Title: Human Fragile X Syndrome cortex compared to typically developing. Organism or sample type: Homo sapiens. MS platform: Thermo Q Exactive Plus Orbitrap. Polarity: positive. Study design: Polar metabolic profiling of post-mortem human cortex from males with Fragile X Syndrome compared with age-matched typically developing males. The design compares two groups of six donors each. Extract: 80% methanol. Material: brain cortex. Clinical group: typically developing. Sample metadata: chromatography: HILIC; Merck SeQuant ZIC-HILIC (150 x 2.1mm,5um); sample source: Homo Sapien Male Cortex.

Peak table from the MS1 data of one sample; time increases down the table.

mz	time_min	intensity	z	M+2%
167.154	7.08	1.7e5	-	-
199.069	7.08	1.7e5	-	-
274.076	7.08	1.5e5	-	-
279.031	7.08	1.0e5	-	-
161.092	7.10	2.0e5	-	-
103.055	7.10	1.9e5	-	-
393.094	7.10	1.7e5	-	-
776.722	7.10	1.6e5	-	-
279.101	7.10	1.4e5	-	-
261.090	7.10	1.1e5	-	-
229.118	7.10	9.3e4	-	-
268.104	7.10	7.9e4	-	-
134.081	7.12	4.9e5	-	-
224.059	7.12	3.6e5	-	-
721.191	7.12	2.5e5	-	-
466.156	7.12	2.0e5	-	-
222.097	7.12	2.0e5	-	-
201.123	7.12	1.1e5	-	-
398.239	7.12	8.5e4	-	-
323.039	7.15	6.2e5	-	-
165.049	7.15	3.0e5	-	-
329.046	7.15	1.4e5	-	-
96.045	7.15	1.3e5	-	-
388.342	7.17	1.6e5	-	-
136.062	7.20	4.6e5	-	-
103.039	7.20	4.2e5	-	-
721.288	7.20	3.9e5	-	-
330.140	7.20	3.2e5	-	-
407.110	7.20	2.2e5	-	-
224.113	7.20	1.9e5	-	-
151.097	7.20	1.5e5	-	-
591.139	7.20	1.1e5	-	-
132.089	7.20	8.8e4	-	-
164.057	7.22	3.8e5	-	-
177.087	7.22	2.2e5	-	-
82.014	7.22	2.0e5	-	-
136.014	7.22	1.4e5	-	-
324.042	7.22	1.0e5	-	-
144.982	7.24	4.5e5	-	-
162.096	7.24	3.1e5	-	-
